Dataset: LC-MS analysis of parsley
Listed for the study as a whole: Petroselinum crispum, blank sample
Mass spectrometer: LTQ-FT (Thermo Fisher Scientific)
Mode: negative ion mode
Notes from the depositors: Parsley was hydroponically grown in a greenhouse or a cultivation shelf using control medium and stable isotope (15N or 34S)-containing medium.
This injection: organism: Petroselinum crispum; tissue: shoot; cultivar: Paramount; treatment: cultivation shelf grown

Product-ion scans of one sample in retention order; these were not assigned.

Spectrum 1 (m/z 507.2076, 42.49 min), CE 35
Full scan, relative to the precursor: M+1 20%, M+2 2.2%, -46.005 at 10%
Mass	Height (%)
461.2307	100.0

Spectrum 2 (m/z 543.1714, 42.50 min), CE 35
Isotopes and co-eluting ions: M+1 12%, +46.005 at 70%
Mass	Height (%)
235.0750	100.0
191.0942	10.9
379.2081	8.7
397.1830	8.3
217.0792	6.2
175.9999	5.3

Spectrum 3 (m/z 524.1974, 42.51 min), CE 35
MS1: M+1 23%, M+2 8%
Mass	Height (%)
505.7874	100.0
272.1534	72.0
506.4713	66.0
507.3579	64.0
509.4501	45.4
373.2097	44.1
344.2404	42.9
290.2848	41.1
495.4101	38.2
445.1689	34.7
480.2241	34.6
448.3716	32.9
347.2719	32.1
323.0756	31.7

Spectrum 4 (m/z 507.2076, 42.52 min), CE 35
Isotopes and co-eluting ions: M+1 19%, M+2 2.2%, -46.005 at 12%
Mass	Height (%)
461.2564	100.0

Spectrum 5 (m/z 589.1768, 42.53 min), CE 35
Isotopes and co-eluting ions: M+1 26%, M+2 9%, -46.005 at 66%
Mass	Height (%)
432.2170	100.0
414.2629	67.3
431.1905	53.6
433.1617	35.7
301.1109	35.0
571.3683	27.3
413.2236	26.6
545.1650	22.6
450.2662	19.4
570.3510	13.6
449.2122	12.9
389.1753	11.6
415.1784	11.1
474.3466	8.1

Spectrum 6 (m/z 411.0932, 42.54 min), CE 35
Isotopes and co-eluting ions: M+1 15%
Mass	Height (%)
207.0087	100.0
249.0177	84.4
367.3578	83.9
368.1628	68.1
351.1551	63.6
192.0620	56.9
380.2815	55.0
323.1656	53.1
383.1532	50.6
163.0900	47.3
393.3198	46.9
366.3268	39.8
248.3001	29.0
240.8966	25.9

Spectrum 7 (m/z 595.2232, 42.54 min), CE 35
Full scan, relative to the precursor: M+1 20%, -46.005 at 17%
Mass	Height (%)
419.4651	100.0
577.2845	63.7
576.4293	52.1
418.4244	44.2
433.4379	40.6
551.3895	38.1
548.3651	35.3
549.6422	32.1
431.2672	25.0
417.2567	23.8
534.3231	20.7
547.6811	18.8
432.7378	17.6
349.2732	14.6

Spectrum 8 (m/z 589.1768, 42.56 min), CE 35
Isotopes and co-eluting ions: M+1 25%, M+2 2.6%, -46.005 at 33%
Mass	Height (%)
432.2214	100.0
414.2938	56.8
431.2773	51.4
433.2298	42.2
413.2255	32.5
301.2430	32.0
571.3519	27.3
450.2831	25.2
415.3358	19.6
545.3506	18.3
173.0883	12.2
371.3193	10.1
570.3259	8.9
389.1229	7.9

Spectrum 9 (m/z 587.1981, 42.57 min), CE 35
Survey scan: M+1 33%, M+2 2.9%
Mass	Height (%)
431.2731	100.0
413.2672	55.1
449.2064	22.0
173.1097	12.1
569.2991	2.6
197.1488	2.1

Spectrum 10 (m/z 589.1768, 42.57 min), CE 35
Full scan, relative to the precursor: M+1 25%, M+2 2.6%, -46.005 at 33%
Mass	Height (%)
573.4719	100.0
415.3605	68.7
572.7558	43.2
547.2809	42.0
545.0627	23.9
546.4252	23.3
433.3641	19.5
302.1801	17.7
531.4422	16.9
337.1991	15.8
515.2658	15.3
434.1815	14.6
511.4103	14.4
253.2243	12.7

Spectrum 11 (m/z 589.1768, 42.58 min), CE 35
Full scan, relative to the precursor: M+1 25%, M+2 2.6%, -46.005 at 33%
Mass	Height (%)
301.1967	100.0
433.3069	95.5
571.3455	85.2
415.2843	49.1
431.8887	44.2
302.2234	35.1
337.1521	31.7
545.3218	27.4
416.2166	23.9
413.3333	22.9
251.0495	21.3
451.3480	20.5
414.2725	18.4
173.1244	17.4

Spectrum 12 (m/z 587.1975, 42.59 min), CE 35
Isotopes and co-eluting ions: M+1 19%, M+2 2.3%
Mass	Height (%)
431.2672	100.0
413.1968	47.3
449.3010	19.9
173.1193	11.8
569.2714	3.4

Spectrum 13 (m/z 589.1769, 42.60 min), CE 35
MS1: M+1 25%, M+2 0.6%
Mass	Height (%)
433.2487	100.0
301.1053	99.7
415.2426	93.7
432.2469	59.4
545.5585	49.1
572.3453	35.2
413.2429	35.0
414.2892	33.9
416.3478	28.9
571.1807	28.9
434.3400	26.1
451.4359	25.7
302.1335	24.1
543.5200	19.9

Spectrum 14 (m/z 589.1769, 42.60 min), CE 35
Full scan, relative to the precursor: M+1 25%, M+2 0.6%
Mass	Height (%)
573.2653	100.0
547.3626	80.4
531.4161	39.3
572.2631	30.4
301.0895	28.7
434.2028	27.1
302.1825	26.4
415.2571	23.8
433.1193	21.9
546.2956	20.1
544.3638	15.8
337.2419	15.4
511.3865	14.1
555.2194	13.6

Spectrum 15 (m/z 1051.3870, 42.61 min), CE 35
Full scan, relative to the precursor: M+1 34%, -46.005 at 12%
Mass	Height (%)
503.7878	100.0
874.6832	81.4
871.5024	71.6
694.7487	70.7
875.7559	67.9
709.4020	50.4
637.4617	48.9
744.2651	44.2
327.2576	39.8
882.1459	39.8
1001.5996	29.8
487.4008	25.1
754.2537	21.9
737.2524	19.1

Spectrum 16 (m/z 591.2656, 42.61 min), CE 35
Mass	Height (%)
573.4333	100.0
531.3969	32.5
415.2196	24.7
473.3984	23.6
547.1638	22.4
302.2223	17.2
572.1602	13.9
429.2325	13.3
555.3992	11.6
434.0926	11.6
515.5133	11.3
571.1561	10.5
545.1170	9.2
532.3873	8.9

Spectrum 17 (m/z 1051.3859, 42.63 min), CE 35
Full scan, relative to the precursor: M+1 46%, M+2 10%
Mass	Height (%)
1033.3281	100.0
875.3827	87.0
688.7432	77.2
1007.5923	37.8
943.5870	19.8
551.2952	15.4
590.1438	12.5
910.3805	6.2

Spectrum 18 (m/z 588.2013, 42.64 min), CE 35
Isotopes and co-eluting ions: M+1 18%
Mass	Height (%)
431.2315	100.0
432.2819	54.7
413.2595	50.7
414.2849	28.5
449.2213	17.9
173.0950	17.5
450.3341	9.4
174.0976	4.0
570.2832	3.5
569.3317	2.7

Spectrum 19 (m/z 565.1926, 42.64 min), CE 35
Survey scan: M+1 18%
Mass	Height (%)
547.4534	100.0
504.4131	42.4
505.2153	25.4
389.2980	23.8
311.2382	19.5
299.3262	18.1
490.9725	11.9
367.4116	10.3
460.3415	8.0
271.3306	7.7
423.3953	7.6
270.2345	7.6
411.4376	7.3
502.5814	7.2

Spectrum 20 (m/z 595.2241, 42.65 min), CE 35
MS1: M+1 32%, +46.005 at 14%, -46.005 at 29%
Mass	Height (%)
551.4558	100.0
550.7659	42.1
577.4276	27.4
576.3121	23.2
419.2703	22.1
549.3764	21.6
401.3838	16.1
413.2670	16.1
431.0176	16.0
535.2631	13.3
572.9860	9.6
271.0535	9.3
475.3458	9.0
465.4865	8.2

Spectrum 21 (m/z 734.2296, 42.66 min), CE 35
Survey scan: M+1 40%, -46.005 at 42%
Mass	Height (%)
690.4760	100.0
716.1790	76.4
673.3070	47.1
613.1544	44.7
565.3511	35.6
572.2740	34.8
672.2062	28.8
269.1323	27.3
564.4223	25.0
607.2884	22.6
325.1414	22.3
712.2870	21.9
702.3026	19.8
689.6820	19.5

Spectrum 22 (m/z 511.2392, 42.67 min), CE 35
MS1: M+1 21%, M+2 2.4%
Mass	Height (%)
465.3995	100.0
431.2343	36.7
464.4442	14.1
493.3677	8.2
335.3470	7.6
451.1954	5.8
174.9548	3.4
467.3843	2.2
176.9763	2.0
160.9982	2.0

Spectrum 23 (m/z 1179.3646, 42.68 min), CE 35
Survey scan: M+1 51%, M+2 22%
Mass	Height (%)
1057.8412	100.0
1160.6805	94.7
1134.5963	66.3
1023.6646	62.3
558.4799	56.3
1161.3807	46.4
1094.2346	42.2
1003.6577	33.6
622.6279	29.6
807.1177	18.7
1015.9998	9.7

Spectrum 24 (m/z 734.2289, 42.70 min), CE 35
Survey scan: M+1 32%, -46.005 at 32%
Mass	Height (%)
690.1442	100.0
565.2635	42.6
564.2806	39.6
269.1309	35.3
647.3818	32.6
603.3253	22.9
485.1796	22.6
613.4615	22.2
687.7112	21.8
715.2230	19.9
568.2603	19.2
704.5255	18.4
698.4328	18.3
715.9370	16.7

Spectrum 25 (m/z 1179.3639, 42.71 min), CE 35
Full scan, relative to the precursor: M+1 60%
Mass	Height (%)
1003.4491	100.0
530.6384	75.9
1161.3912	72.7
1101.2029	66.3
1128.4603	64.9
1135.8193	52.5
908.5742	43.6
451.2344	41.0
969.5771	38.3
1156.8240	37.6
959.5212	35.9
1143.5540	34.3
1121.9843	33.6
1104.6633	22.3

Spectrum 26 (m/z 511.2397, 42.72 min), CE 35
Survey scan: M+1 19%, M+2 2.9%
Mass	Height (%)
465.4088	100.0
431.2571	48.1
493.3737	9.8
335.3401	8.6
451.2871	7.7
177.0224	2.9
467.2900	2.8
174.9941	2.6
348.9564	2.5
393.3979	2.5

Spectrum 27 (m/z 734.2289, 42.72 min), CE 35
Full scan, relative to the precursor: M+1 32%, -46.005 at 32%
Mass	Height (%)
691.3457	100.0
717.0328	92.2
573.3560	40.2
717.7736	37.6
699.5728	25.8
401.3658	23.9
557.4216	22.8
566.2465	22.3
409.9821	20.9
625.4142	20.0
704.5438	17.6
559.4711	17.5
539.3983	17.3
558.2718	17.3

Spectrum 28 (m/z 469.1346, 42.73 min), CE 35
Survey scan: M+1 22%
Mass	Height (%)
325.1272	100.0
367.1733	10.1
160.9919	8.2
423.1628	3.4
425.1194	3.1
407.2026	2.4
305.0172	2.3

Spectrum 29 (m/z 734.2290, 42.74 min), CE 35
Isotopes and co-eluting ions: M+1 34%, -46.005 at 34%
Mass	Height (%)
717.4039	100.0
573.1916	90.4
705.6652	62.4
691.3028	55.6
559.3718	47.2
648.7822	44.7
397.3090	35.3
555.4676	33.4
633.3896	30.9
703.6089	29.7
449.3993	27.7
689.2507	23.1
699.6240	22.6
570.5616	19.4

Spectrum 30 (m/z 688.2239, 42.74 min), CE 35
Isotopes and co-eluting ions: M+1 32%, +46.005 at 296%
Mass	Height (%)
563.2252	100.0
269.0566	80.3
556.2925	43.2
545.2154	24.3
605.3400	12.4
443.2409	7.6
311.1715	6.2
538.2900	4.0
642.1616	2.2
431.3565	2.1

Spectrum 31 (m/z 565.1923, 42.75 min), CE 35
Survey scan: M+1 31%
Mass	Height (%)
339.9908	100.0
547.4461	97.9
228.2750	26.8
477.4061	25.8
505.5579	24.9
556.8978	21.2
548.3149	19.7
522.4136	17.2
398.1270	16.5
390.1916	16.1
356.1419	15.1
358.3884	14.7
328.1069	14.6
315.0845	14.4

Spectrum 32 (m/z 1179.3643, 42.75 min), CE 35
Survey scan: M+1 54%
Mass	Height (%)
829.4084	100.0
1078.5481	95.3
1003.3896	72.7
1051.0684	41.2
702.5974	30.4
780.0976	29.3
1092.7972	29.1
765.8715	25.7

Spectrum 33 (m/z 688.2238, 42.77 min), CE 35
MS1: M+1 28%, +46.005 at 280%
Mass	Height (%)
563.2630	100.0
269.1120	76.3
556.3624	39.3
545.3616	18.8
605.2845	15.6
443.1633	6.5
311.1613	6.1
431.1017	2.8
538.2312	2.5

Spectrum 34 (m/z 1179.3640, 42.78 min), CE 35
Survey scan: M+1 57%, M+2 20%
Mass	Height (%)
1003.4805	100.0
1162.5778	65.4
1161.6072	51.1
1136.3008	34.0
841.4729	32.3
848.0614	31.5
1065.0509	29.7
828.8949	27.3
1118.7195	19.4
826.1641	14.7
603.2058	14.4
1155.6265	12.6
1152.7665	10.1

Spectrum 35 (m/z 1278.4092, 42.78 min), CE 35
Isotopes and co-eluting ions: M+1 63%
Mass	Height (%)
686.2495	100.0
1234.9470	72.9

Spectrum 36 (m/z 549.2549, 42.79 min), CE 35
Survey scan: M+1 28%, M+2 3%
Mass	Height (%)
487.4612	100.0
531.3028	76.0
489.3723	63.4
373.2245	46.9
504.9776	35.5
461.4755	27.3
385.1718	25.7
383.1439	17.5
323.3434	13.8
457.2035	12.3
459.1589	11.3
273.2075	11.2
368.8853	9.9
488.1503	8.9

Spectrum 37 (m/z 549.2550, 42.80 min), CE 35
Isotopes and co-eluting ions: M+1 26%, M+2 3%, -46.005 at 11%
Mass	Height (%)
503.2983	100.0
373.3664	48.7
489.2617	39.3
487.4811	18.7
531.4495	17.1
507.3461	12.9
357.7010	8.5
225.1408	7.7
355.2576	7.2
469.6974	6.2
501.2884	5.6
331.3273	5.5
432.2179	5.4
311.3672	5.4

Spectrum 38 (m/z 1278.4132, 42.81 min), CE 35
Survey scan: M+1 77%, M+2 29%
Mass	Height (%)
865.2496	100.0

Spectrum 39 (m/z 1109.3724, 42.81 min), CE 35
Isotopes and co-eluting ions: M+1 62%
Mass	Height (%)
1062.0312	100.0
693.5227	73.6
615.3341	73.2
734.1838	63.2
1065.0610	62.3
838.4062	54.9
932.8383	51.5
989.3429	49.6
899.4095	35.4
617.4762	27.6
839.6871	25.8
911.6917	23.9
947.4286	21.2
739.3025	16.8

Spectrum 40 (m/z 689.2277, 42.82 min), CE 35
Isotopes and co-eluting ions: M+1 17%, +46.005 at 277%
Mass	Height (%)
563.2175	100.0
269.0392	89.6
564.3478	46.8
556.2858	41.5
557.2476	23.2
270.0609	22.5
545.3386	16.1
605.2902	12.5
606.3055	9.7
546.2422	8.7
443.2258	8.6
311.0673	5.9
645.3367	4.3
431.2275	2.1

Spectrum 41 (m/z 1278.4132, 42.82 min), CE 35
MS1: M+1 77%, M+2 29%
Mass	Height (%)
998.6046	100.0
1200.7212	98.5
1150.1257	39.3

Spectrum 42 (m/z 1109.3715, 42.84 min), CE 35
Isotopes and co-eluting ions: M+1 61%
Mass	Height (%)
755.3568	100.0
1048.9042	86.1
979.2305	81.5
605.9719	68.1
1021.7063	60.7
1091.4521	59.2
1092.1637	39.0
945.6948	39.0
927.1667	38.4
1019.6360	34.8
665.4979	31.4
1073.4861	23.8
1033.2983	18.2

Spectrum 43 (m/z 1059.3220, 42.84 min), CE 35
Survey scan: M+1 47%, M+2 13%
Mass	Height (%)
1041.4729	100.0
478.3560	57.4
921.5774	54.9
569.6581	40.8
701.4128	31.0
1015.1228	29.7
720.5071	23.6
819.3197	23.0
853.7070	22.1
902.9092	18.7
809.5024	16.8
604.3522	16.6
935.4369	15.3
855.4973	14.6

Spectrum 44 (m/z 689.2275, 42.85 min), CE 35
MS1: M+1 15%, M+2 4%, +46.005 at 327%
Mass	Height (%)
563.2410	100.0
269.0628	83.2
556.3038	42.2
564.3229	34.3
545.2330	17.8
557.3706	15.2
270.1724	14.7
605.2916	11.9
443.1716	9.3
311.0831	9.3
546.3188	6.2
606.3005	4.7
444.2081	2.5
538.3367	2.3

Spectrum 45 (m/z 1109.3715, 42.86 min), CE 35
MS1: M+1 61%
Mass	Height (%)
1091.7023	100.0
934.5873	91.3
933.6993	31.3
1078.5913	27.0
947.1503	26.5
1035.3439	14.3
930.6123	12.7
463.0541	11.2
768.0721	8.3
789.3748	7.3
522.1831	5.8

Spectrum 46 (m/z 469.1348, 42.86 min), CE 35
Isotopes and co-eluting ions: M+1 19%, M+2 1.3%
Mass	Height (%)
325.1340	100.0
326.2321	16.5
367.0836	10.3
161.0587	8.5
425.2611	3.3
305.1735	2.9

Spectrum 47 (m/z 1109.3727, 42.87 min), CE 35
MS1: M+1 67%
Mass	Height (%)
1024.1144	100.0
668.3900	77.2
1026.9110	70.9
789.3052	67.7
1066.4293	41.1
536.4587	40.4
933.8041	40.4
1092.2249	37.8
768.3228	36.7
520.1476	25.7
1038.8718	24.1
850.3368	22.1
502.3279	18.6
750.0560	15.5

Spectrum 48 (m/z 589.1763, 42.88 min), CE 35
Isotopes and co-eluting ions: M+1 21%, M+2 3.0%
Mass	Height (%)
573.4500	100.0
572.7866	98.9
301.1829	71.5
547.2377	69.4
415.3000	59.8
302.0408	59.0
531.3260	24.4
416.2800	24.3
545.1956	21.6
376.2084	17.2
516.2290	15.7
455.3834	15.0
560.4662	13.9
390.2694	13.9

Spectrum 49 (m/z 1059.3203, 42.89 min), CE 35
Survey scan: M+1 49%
Mass	Height (%)
1015.6515	100.0
1041.8062	63.2
849.5669	27.4
829.8936	25.9
785.2814	20.5
413.1425	8.7
563.3248	7.3
547.2748	6.8
463.4875	5.5

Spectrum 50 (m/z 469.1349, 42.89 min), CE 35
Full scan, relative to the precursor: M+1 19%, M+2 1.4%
Mass	Height (%)
325.1380	100.0
326.1391	12.4
367.1041	11.4
161.0884	5.7
425.2268	3.9
305.2278	2.4
407.1214	2.1

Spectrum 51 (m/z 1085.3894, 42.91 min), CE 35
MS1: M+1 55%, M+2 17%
Mass	Height (%)
1067.3608	100.0
1065.4429	83.3
1049.7911	48.1
770.1443	41.4
450.8721	38.6
571.3125	37.7
959.5262	25.2
992.3162	17.7
838.1160	14.2
461.0500	13.5

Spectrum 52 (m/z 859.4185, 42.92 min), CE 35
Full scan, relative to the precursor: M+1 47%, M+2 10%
Mass	Height (%)
841.5287	100.0
683.4006	37.2
840.5081	20.9
521.4317	19.6
681.9107	10.6
359.4428	5.9
823.5137	4.7
799.3641	4.6
503.4333	4.5
779.6375	4.1
679.6235	3.8
665.6497	3.3
797.4120	3.0
697.4601	2.9

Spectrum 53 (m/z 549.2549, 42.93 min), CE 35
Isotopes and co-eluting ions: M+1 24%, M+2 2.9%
Mass	Height (%)
504.0958	100.0
413.2415	37.5
514.3413	19.5
389.3675	17.0
226.0923	15.5
490.6666	13.6
506.1323	13.4
533.4845	12.2
532.4474	11.5
171.1833	7.8
508.3793	5.8
388.3959	5.0
262.9731	3.9
225.2194	3.5

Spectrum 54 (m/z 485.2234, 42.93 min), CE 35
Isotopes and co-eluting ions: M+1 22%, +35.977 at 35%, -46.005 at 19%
Mass	Height (%)
441.0592	100.0
439.2390	56.5
467.2228	49.8
323.3096	30.1
442.3232	23.6
425.0656	18.0
465.4411	14.7
449.3961	12.9
297.0859	12.5
234.9162	12.2
363.0952	7.0
333.1748	6.9
305.1882	5.9
468.1450	5.6

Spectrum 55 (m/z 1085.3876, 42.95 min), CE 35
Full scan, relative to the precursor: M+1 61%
Mass	Height (%)
1049.3932	100.0
890.3617	62.5
1067.1680	51.7
815.6698	45.5
486.2284	38.2
579.1567	27.0
959.2162	25.8
751.3912	22.9
775.7520	20.4
487.4076	13.8
916.5625	12.6
1035.4034	12.0
449.4537	10.2
521.2607	8.5

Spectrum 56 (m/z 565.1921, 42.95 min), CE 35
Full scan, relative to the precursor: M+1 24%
Mass	Height (%)
341.2743	100.0
340.2078	66.0
329.1819	57.8
339.2189	56.0
327.1648	50.6
328.2596	50.5
358.1315	19.5
357.1500	19.4
358.9764	11.1
520.5760	10.0
549.4390	7.3
506.3316	6.0
419.4571	4.4
548.5589	4.1

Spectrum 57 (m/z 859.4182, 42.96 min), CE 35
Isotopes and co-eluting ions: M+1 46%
Mass	Height (%)
841.4837	100.0
683.5266	38.0
840.5004	30.9
521.4971	17.2
682.5653	8.3
359.2481	5.4
823.3596	4.5
681.5251	4.1
697.5512	4.0
797.5150	4.0
779.7114	4.0
799.4623	3.6
503.4570	2.7
520.3950	2.5

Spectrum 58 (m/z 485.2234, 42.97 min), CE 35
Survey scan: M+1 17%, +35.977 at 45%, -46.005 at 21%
Mass	Height (%)
439.3727	100.0
441.3499	34.1
323.1736	28.1
215.1101	25.8
465.2191	18.0
467.0191	17.9
287.3491	17.6
372.3676	15.7
407.3643	12.1
203.2357	10.8
334.9561	10.7
393.2456	9.8
301.1826	9.7
411.5067	9.5

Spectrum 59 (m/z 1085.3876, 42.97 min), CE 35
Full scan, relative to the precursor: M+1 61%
Mass	Height (%)
932.5398	100.0
647.2721	82.4
1068.3600	76.2
636.3536	63.8
1042.3152	49.1
752.4782	45.7
522.1401	37.7
520.3705	31.4
899.0903	30.5
615.4228	23.5
1036.5581	19.9
909.4668	19.5
746.3508	13.7

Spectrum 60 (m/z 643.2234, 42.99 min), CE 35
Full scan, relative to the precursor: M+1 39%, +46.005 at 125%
Mass	Height (%)
466.4631	100.0
465.3577	34.2
467.3093	29.2
624.4875	29.2
499.5186	25.0
580.3167	19.1
582.4073	18.9
540.3550	18.8
373.1976	17.2
625.3909	15.7
498.4795	15.2
555.6158	7.4
481.5340	7.1
417.3224	6.3

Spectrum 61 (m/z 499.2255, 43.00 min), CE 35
Mass	Height (%)
453.3406	100.0
463.3737	62.1
356.2148	39.1
455.4589	31.1
419.1950	24.4
477.6801	17.6
249.1597	16.1
481.3725	15.8
461.2671	12.9
295.1840	11.9
320.3489	10.9
479.3734	7.0
227.0325	6.9
334.2435	6.9

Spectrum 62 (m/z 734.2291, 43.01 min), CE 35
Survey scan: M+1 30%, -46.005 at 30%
Mass	Height (%)
560.4663	100.0
615.2902	32.8
718.4280	25.4
717.6120	20.5
692.2186	15.8
337.1612	14.6
559.6120	14.0
611.1940	13.7
566.2328	12.2
608.5152	10.4
614.3030	9.4
664.2607	8.8
548.2012	8.6
564.2762	8.3

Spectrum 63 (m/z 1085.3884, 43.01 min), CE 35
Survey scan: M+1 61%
Mass	Height (%)
1068.7460	100.0
752.8591	49.0
1050.1252	45.5
493.3931	39.8
365.0969	32.3
565.0211	26.1
607.2937	25.9
1066.2734	16.3
813.7261	15.3
952.9340	12.7
960.4863	12.7
1024.1013	12.3
586.6858	10.3
775.0289	7.6

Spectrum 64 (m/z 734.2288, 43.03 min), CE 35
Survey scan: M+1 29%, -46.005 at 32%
Mass	Height (%)
560.4175	100.0
718.2008	31.4
608.3627	20.7
692.3497	10.9
615.1314	9.6
691.5162	9.2
565.5107	9.0
609.2863	8.3
674.9778	5.9
488.4557	5.8
235.1483	5.5
675.6859	5.5
630.2612	5.3
717.2336	5.1

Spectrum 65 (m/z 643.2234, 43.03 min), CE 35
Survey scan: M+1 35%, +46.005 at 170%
Mass	Height (%)
466.3760	100.0
465.4298	47.8
467.3968	25.9
624.4149	18.7
555.4926	13.2
498.4376	13.0
625.3444	11.2
580.3322	11.2
373.2382	9.8
540.2195	9.2
497.2347	7.7
582.2791	7.1
481.2406	6.8
457.1082	6.5

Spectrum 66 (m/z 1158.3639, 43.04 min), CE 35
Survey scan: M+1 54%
Mass	Height (%)
1015.1240	100.0
1028.7109	40.4
1114.5667	37.9
658.3505	35.1
1029.5955	33.8
814.6803	12.3
468.4693	10.8
975.6454	7.4
910.1598	5.4

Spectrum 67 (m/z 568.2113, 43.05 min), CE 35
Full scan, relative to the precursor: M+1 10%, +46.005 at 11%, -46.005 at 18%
Mass	Height (%)
550.4165	100.0
506.3000	76.2
549.3427	73.1
335.0950	63.4
551.4046	62.2
538.6695	61.3
391.2945	59.6
480.1151	57.6
540.4986	44.8
537.5499	42.8
406.3517	40.2
419.3781	35.0
524.3268	33.2
488.2740	27.5

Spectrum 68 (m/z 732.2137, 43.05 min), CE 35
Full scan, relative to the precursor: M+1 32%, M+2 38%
Mass	Height (%)
563.3428	100.0
605.2670	92.0
269.0727	64.6
545.3240	31.9
462.2532	22.6
714.3168	3.4
688.3718	3.3
569.3859	2.1
311.1743	2.0

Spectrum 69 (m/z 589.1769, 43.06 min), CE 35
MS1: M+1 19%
Mass	Height (%)
301.1500	100.0
543.3936	76.5
544.9966	50.7
571.2633	35.4
413.2708	31.6
427.2085	31.2
545.7432	30.9
515.3194	29.3
540.3447	25.7
513.1604	24.4
433.3991	24.1
272.9800	24.1
414.2124	21.4
529.3177	20.5

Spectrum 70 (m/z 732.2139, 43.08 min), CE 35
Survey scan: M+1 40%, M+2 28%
Mass	Height (%)
563.2509	100.0
605.2452	86.6
269.0804	60.5
545.2833	29.1
462.3044	20.3
714.4048	2.5
569.2172	2.3
688.3704	2.2

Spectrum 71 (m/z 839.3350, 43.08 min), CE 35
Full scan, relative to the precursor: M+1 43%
Mass	Height (%)
807.3755	100.0
779.3714	65.4
747.4401	26.8
821.3552	11.0
789.4656	8.2

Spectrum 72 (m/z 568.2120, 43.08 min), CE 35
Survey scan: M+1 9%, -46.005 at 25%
Mass	Height (%)
359.3919	100.0
488.3206	81.8
387.2882	75.4
549.4568	70.8
437.4279	57.8
398.1876	52.1
508.3083	50.4
453.1300	47.8
551.5562	46.6
550.3160	44.5
462.5099	41.4
319.0680	38.9
495.4323	32.9
485.3625	30.7

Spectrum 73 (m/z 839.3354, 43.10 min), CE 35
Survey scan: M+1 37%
Mass	Height (%)
807.3952	100.0
779.3319	62.2
747.4230	25.4
821.3687	11.6
789.4744	9.7
682.3224	2.4

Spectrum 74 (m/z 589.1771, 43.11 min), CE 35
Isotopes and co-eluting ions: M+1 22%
Mass	Height (%)
301.2775	100.0
571.3065	70.0
413.2681	69.9
545.3510	64.6
541.5004	40.1
553.3853	37.6
559.0978	34.9
411.9797	30.7
432.4977	30.7
527.2227	30.1
427.3488	27.4
570.3806	26.2
543.2772	22.0
389.2852	21.7

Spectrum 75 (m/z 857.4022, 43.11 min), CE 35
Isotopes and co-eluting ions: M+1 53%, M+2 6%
Mass	Height (%)
839.4788	100.0
681.4577	36.8
700.3954	21.5
519.3624	19.3
682.4164	14.9
592.3017	11.9
838.4752	11.0
357.3452	7.5
677.4693	7.5
699.4213	7.3
777.5023	5.6
795.4561	4.9
797.3650	4.7
701.4275	4.7

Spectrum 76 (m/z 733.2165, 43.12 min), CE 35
Mass	Height (%)
563.2693	100.0
606.2652	97.4
605.1974	88.2
564.2596	82.5
269.1235	82.2
545.2580	34.5
270.1729	28.6
546.3482	28.0
462.2575	23.7
463.3212	14.5
311.1192	2.7
715.3950	2.5
714.4131	2.5
688.9171	2.3

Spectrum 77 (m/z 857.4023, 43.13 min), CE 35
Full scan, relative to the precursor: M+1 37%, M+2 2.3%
Mass	Height (%)
839.4758	100.0
681.5394	36.5
519.4434	19.7
700.4871	17.5
592.4172	7.7
699.7346	6.9
838.2930	5.9
777.5089	5.2
797.5449	5.0
701.4400	4.7
357.4003	4.6
682.5616	4.5
683.4247	4.2
795.3638	4.2

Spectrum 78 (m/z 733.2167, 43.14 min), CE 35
Mass	Height (%)
606.2244	100.0
564.3195	76.6
269.1190	62.0
605.2167	56.6
563.2858	53.9
270.1204	26.4
546.2247	25.4
545.2083	22.4
463.2720	15.9
462.2631	15.6
715.4063	2.6
312.1310	2.3
714.6378	2.2
689.3564	2.1

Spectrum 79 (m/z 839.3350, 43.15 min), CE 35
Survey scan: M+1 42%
Mass	Height (%)
807.3929	100.0
779.4051	61.2
808.3947	43.8
780.3830	26.5
747.4083	24.2
748.4788	11.2
821.2992	10.2
789.4855	7.8
822.4020	5.4
790.5395	3.3
682.3930	3.0

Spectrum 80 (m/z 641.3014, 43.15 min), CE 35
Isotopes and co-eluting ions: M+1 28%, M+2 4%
Mass	Height (%)
465.4586	100.0
623.3723	15.1
497.4025	8.7
579.4156	7.4
539.3764	6.6
447.3895	6.5
581.6030	6.2
597.4054	4.4
405.3588	2.0

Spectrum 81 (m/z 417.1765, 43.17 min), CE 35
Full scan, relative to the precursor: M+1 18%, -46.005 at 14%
Mass	Height (%)
373.3372	100.0
371.1665	29.9
399.1748	24.5
248.9707	17.7
285.1762	12.3
240.9883	12.2
357.3647	10.8
329.1381	9.7
235.0592	9.0
355.9808	8.6
347.3156	7.2
166.8819	6.9
203.1192	5.6
385.3012	4.7

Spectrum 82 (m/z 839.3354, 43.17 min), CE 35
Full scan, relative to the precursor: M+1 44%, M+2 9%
Mass	Height (%)
807.3813	100.0
779.3851	62.4
808.4152	36.3
780.4109	24.0
747.4319	20.7
821.3535	11.9
748.4831	8.5
789.4521	7.6
822.4788	5.4
790.4206	2.8
682.2999	2.4

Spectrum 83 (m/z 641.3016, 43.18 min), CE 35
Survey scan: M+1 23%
Mass	Height (%)
465.3710	100.0
623.4330	17.9
497.3859	9.5
581.4524	7.4
447.3229	6.6
579.3707	5.9
539.3559	3.8
405.2704	2.2

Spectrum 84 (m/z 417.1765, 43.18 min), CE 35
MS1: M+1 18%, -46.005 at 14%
Mass	Height (%)
401.3759	100.0
257.0597	59.5
375.1930	58.5
359.2045	35.4
236.1615	26.0
343.1877	19.9
344.1542	18.8
248.9856	17.6
389.3728	17.3
375.8946	15.0
365.4041	11.9
331.3600	11.0
402.4513	10.2
373.4447	8.7

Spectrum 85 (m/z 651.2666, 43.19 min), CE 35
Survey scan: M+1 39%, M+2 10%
Mass	Height (%)
633.3245	100.0
615.3698	23.9
591.2947	16.8
597.2897	9.8
573.3107	9.0
621.3336	8.3
341.1349	5.8
603.3419	4.3
358.2541	3.5
579.3493	3.3
549.3593	3.3

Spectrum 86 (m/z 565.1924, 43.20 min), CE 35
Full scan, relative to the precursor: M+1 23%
Mass	Height (%)
505.4943	100.0
547.4561	93.1
359.2668	41.2
403.1218	32.0
189.0844	23.8
546.6140	18.8
227.0167	17.1
519.3238	15.4
503.3454	15.1
361.2177	14.6
277.2737	13.0
269.0457	12.5
354.9694	10.6
392.3044	10.4

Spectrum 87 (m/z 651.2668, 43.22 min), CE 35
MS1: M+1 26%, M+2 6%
Mass	Height (%)
633.3729	100.0
615.3956	34.7
591.3402	18.2
573.2942	11.3
621.3748	8.7
597.4503	6.2
603.3281	5.5
358.2619	5.1
341.0876	3.9
579.4079	3.7
607.4439	2.4

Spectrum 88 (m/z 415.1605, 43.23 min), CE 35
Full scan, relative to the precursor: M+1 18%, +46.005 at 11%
Mass	Height (%)
371.3754	100.0
355.3025	24.4
253.0753	21.2
196.1133	20.4
397.2781	17.9
395.3260	17.8
235.1234	16.6
387.2601	16.3
223.1032	15.2
286.9826	13.6
327.0030	12.8
210.8303	10.7
369.2064	10.6
357.2495	7.9

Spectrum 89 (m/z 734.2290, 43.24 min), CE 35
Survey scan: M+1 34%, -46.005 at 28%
Mass	Height (%)
606.2669	100.0
564.2778	97.9
607.3372	75.8
269.0688	61.1
565.2299	60.6
270.1559	35.6
546.2289	35.1
605.3038	30.8
563.2523	25.0
547.3538	18.1
463.3371	17.7
462.2801	12.3
271.0513	11.7
716.2881	10.6

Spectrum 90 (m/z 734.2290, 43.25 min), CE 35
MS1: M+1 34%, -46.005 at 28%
Mass	Height (%)
717.3032	100.0
691.4160	89.2
615.4913	86.9
649.1679	69.3
608.3104	52.9
565.4744	47.0
397.3863	45.3
566.3316	44.3
564.2986	40.6
548.2759	37.4
464.2530	33.6
607.2610	30.8
689.5419	29.5
269.1105	29.4

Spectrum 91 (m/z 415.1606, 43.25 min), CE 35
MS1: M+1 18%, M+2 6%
Mass	Height (%)
371.1334	100.0
253.1322	74.0
372.2027	41.8
387.4559	37.9
295.1712	37.0
369.2424	35.0
283.1177	33.7
355.2985	28.2
252.2280	26.9
151.9728	24.9
316.3144	24.3
293.1448	23.0
339.3602	22.4
330.9743	21.5
